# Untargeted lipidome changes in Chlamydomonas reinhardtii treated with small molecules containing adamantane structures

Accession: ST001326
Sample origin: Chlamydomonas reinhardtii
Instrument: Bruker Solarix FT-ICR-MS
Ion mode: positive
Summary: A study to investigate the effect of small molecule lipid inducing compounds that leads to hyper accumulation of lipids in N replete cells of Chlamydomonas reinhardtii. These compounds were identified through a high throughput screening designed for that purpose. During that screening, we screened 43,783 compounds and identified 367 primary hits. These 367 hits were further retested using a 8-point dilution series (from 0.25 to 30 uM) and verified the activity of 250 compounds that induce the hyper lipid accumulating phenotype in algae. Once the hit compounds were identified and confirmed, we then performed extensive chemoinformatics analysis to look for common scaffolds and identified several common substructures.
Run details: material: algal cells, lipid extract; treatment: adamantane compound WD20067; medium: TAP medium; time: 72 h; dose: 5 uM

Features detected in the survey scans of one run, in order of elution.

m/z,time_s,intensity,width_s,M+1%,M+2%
845.696,1625,3.2e6,6,-,-
1490.058,1625,1.9e6,5,-,-
842.495,1626,8.6e6,12,56,-
734.225,1626,4.2e6,9,-,-
821.644,1626,2.1e6,21,-,-
434.359,1626,1.9e6,20,65,-
244.890,1626,9.3e6,31,-,-
868.569,1626,5.3e6,11,-,-
793.445,1626,4.3e6,31,27,-
816.662,1626,3.0e6,11,68,-
264.211,1626,2.3e6,5,-,-
1675.954,1626,2.2e6,6,-,-
895.508,1626,1.8e6,9,-,-
756.499,1627,6.4e6,30,47,-
421.352,1627,3.4e6,11,59,-
1559.193,1627,2.2e6,13,112,67
895.577,1627,2.1e6,15,-,-
928.344,1627,1.8e6,12,-,-
819.594,1628,8.3e6,17,55,18
380.789,1628,6.0e6,13,23,-
434.349,1628,2.6e6,15,60,-
154.428,1628,2.4e6,3,-,-
253.865,1628,2.3e6,25,-,-
816.621,1628,2.3e6,13,56,-
842.564,1628,8.6e6,9,61,-
928.505,1628,6.3e6,24,-,-
421.342,1628,4.6e6,10,57,-
154.424,1628,3.5e6,9,-,-
1674.959,1628,2.3e6,21,-,-
818.574,1629,4.7e6,25,-,-
776.525,1629,3.3e6,22,50,-
894.575,1629,3.1e6,17,-,-
154.426,1629,3.1e6,13,-,-
434.330,1629,2.8e6,16,58,-
910.728,1629,2.1e6,13,-,-
421.324,1630,5.5e6,10,55,-
793.508,1630,3.9e6,25,-,-
396.792,1630,3.9e6,11,-,-
722.524,1630,3.7e6,19,41,-
183.637,1630,3.7e6,11,-,-
396.305,1630,2.8e6,12,73,-
844.685,1630,9.1e6,11,41,17
734.280,1630,6.5e6,4,-,-
380.296,1630,6.1e6,6,-,-
734.206,1630,2.4e6,11,-,-
767.638,1630,2.2e6,10,-,-
648.438,1630,2.2e6,5,-,-
245.211,1630,2.2e6,8,-,-
893.489,1630,2.0e6,17,-,-
396.313,1631,6.7e6,3,-,-
244.843,1631,5.5e6,9,-,-
871.525,1632,7.4e6,27,51,-
929.508,1632,3.3e6,31,-,-
818.646,1632,2.2e6,4,-,-
734.238,1632,2.1e6,4,-,-
760.706,1632,2.1e6,6,-,-
912.747,1632,1.9e6,6,-,-
761.665,1632,1.8e6,9,-,-
737.589,1632,4.5e6,17,-,-
244.886,1632,3.8e6,9,-,-
938.752,1632,2.1e6,7,-,-
966.610,1632,1.9e6,17,-,-
756.447,1634,1.9e6,24,55,-
819.533,1634,3.1e6,25,-,-
966.702,1634,2.5e6,11,66,-
409.805,1634,1.9e6,23,57,-
792.505,1635,7.8e6,29,-,-
928.428,1635,2.9e6,39,-,-
380.318,1636,2.1e6,10,52,-
367.752,1636,1.9e6,9,-,-
869.700,1636,2.2e6,4,-,-
734.247,1636,2.1e6,7,-,-
895.721,1636,1.9e6,5,-,-
396.290,1637,6.9e6,9,-,-
844.579,1637,4.7e6,21,-,-
1454.842,1637,2.8e6,39,-,-
734.355,1638,6.4e6,5,-,-
183.656,1638,3.3e6,4,-,-
244.860,1639,9.0e6,9,-,-
1064.860,1639,4.6e6,13,74,34
422.331,1639,2.9e6,17,54,-
1658.986,1639,2.4e6,17,-,-
734.269,1639,1.9e6,7,104,-
183.646,1640,5.4e6,9,-,-
1039.737,1640,1.9e6,17,-,-
871.533,1640,8.4e6,18,-,-
183.642,1640,5.8e6,12,-,-
1038.846,1640,4.9e6,13,74,-
845.584,1640,3.1e6,21,-,-
912.756,1640,2.6e6,7,84,-
893.510,1640,1.9e6,25,-,-
435.370,1641,3.9e6,13,51,-
896.526,1641,2.5e6,28,64,-
1038.643,1641,2.2e6,13,72,-
290.235,1641,1.8e6,15,55,-
1064.645,1641,1.8e6,14,78,-
896.590,1642,7.2e6,25,61,-
435.354,1642,6.7e6,17,55,-
870.523,1642,6.5e6,22,-,-
722.557,1642,3.5e6,16,47,-
871.402,1642,2.5e6,69,-,-
1038.736,1642,2.5e6,13,-,-
448.360,1642,2.3e6,25,67,-
912.720,1642,1.9e6,7,-,-
448.342,1642,4.5e6,23,61,-
938.788,1642,3.7e6,14,65,-
1455.846,1642,2.3e6,40,-,-
938.694,1643,2.4e6,19,-,-
1936.207,1644,5.9e6,33,-,-
1923.743,1644,3.0e6,33,-,-
1659.989,1644,2.5e6,18,-,-
912.686,1644,2.5e6,18,-,-
1640.872,1644,2.0e6,6,-,-
846.714,1645,5.9e6,9,-,-
1940.396,1645,4.6e6,33,-,-
1049.871,1646,5.4e6,18,46,-
845.716,1646,3.6e6,8,-,-
785.692,1646,3.6e6,3,-,-
939.698,1646,1.8e6,25,-,-
1048.659,1646,2.9e6,21,82,34
1640.977,1646,2.5e6,21,-,-
396.313,1647,4.9e6,4,-,-
1022.655,1647,2.3e6,17,74,-
1048.869,1648,7.1e6,19,-,-
1022.855,1648,5.0e6,18,73,28
1022.749,1648,2.9e6,13,73,-
1048.747,1648,2.7e6,19,89,40
1641.868,1648,1.9e6,8,-,-
1643.788,1648,1.9e6,9,-,-
871.467,1648,4.9e6,68,55,20
722.538,1648,2.4e6,11,65,-
1642.994,1649,6.7e6,16,-,-
1641.982,1649,2.5e6,19,-,-
1932.034,1650,5.2e6,33,-,-
762.595,1650,4.2e6,8,-,-
1642.881,1650,4.5e6,7,-,-
396.313,1650,4.0e6,5,-,-
1643.470,1650,2.0e6,17,-,-
1643.998,1651,7.0e6,16,-,-
648.168,1651,2.1e6,7,-,-
1944.604,1652,2.9e6,33,-,-
880.591,1652,2.2e6,16,-,-
818.618,1653,2.3e6,11,-,-
928.551,1653,2.1e6,7,-,-
915.792,1654,3.0e6,18,-,-
710.539,1654,2.0e6,7,-,-
898.604,1654,5.5e6,21,61,-
244.860,1654,2.2e6,9,-,-
880.673,1654,2.2e6,15,53,-
709.630,1654,2.0e6,34,-,-
1456.857,1655,6.4e6,54,-,-
1663.394,1655,2.1e6,22,-,-
367.795,1655,2.0e6,12,-,-
724.703,1655,1.9e6,11,-,-
1624.986,1655,1.9e6,42,-,-
898.541,1655,1.8e6,25,59,-
846.594,1656,7.8e6,17,59,-
940.804,1656,5.0e6,20,63,32
914.789,1656,4.8e6,15,-,-
871.547,1656,4.5e6,31,-,-
914.701,1656,4.5e6,20,57,-
722.579,1656,2.9e6,37,52,-
449.350,1656,2.9e6,18,-,-
691.644,1656,2.2e6,12,52,-
423.339,1656,4.5e6,17,54,-
710.553,1656,3.4e6,4,-,-
846.540,1656,2.4e6,17,61,-
423.355,1656,2.3e6,17,-,-
899.676,1657,6.0e6,20,-,-
1927.851,1657,4.4e6,4,-,-
913.770,1657,3.3e6,25,-,-
914.631,1657,2.1e6,17,64,-
1728.414,1657,1.9e6,7,74,-
793.608,1658,5.1e6,9,-,-
940.708,1658,3.8e6,19,68,-
940.634,1658,2.5e6,18,70,-
847.657,1658,7.7e6,17,-,-
290.920,1658,2.2e6,18,59,-
1048.800,1658,2.0e6,3,-,-
436.379,1659,4.7e6,18,63,-
290.906,1659,2.6e6,19,63,-
913.682,1659,2.4e6,31,-,-
1664.401,1659,2.2e6,19,-,-
738.562,1659,1.8e6,15,-,-
782.489,1660,6.7e6,9,-,-
1936.221,1660,5.8e6,7,-,-
823.735,1660,4.7e6,3,-,-
1611.362,1660,4.3e6,15,115,-
734.385,1660,1.9e6,5,-,-
1727.383,1660,1.8e6,8,117,92
787.635,1660,4.8e6,7,-,-
290.913,1660,1.9e6,19,59,-
648.076,1661,2.0e6,7,-,-
1923.756,1662,2.9e6,7,-,-
391.388,1662,2.9e6,9,-,-
1927.894,1662,4.2e6,7,-,-
260.914,1662,2.8e6,6,-,-
737.559,1663,7.0e6,13,-,-
1637.181,1663,4.9e6,13,-,-
1636.857,1663,4.2e6,14,111,78
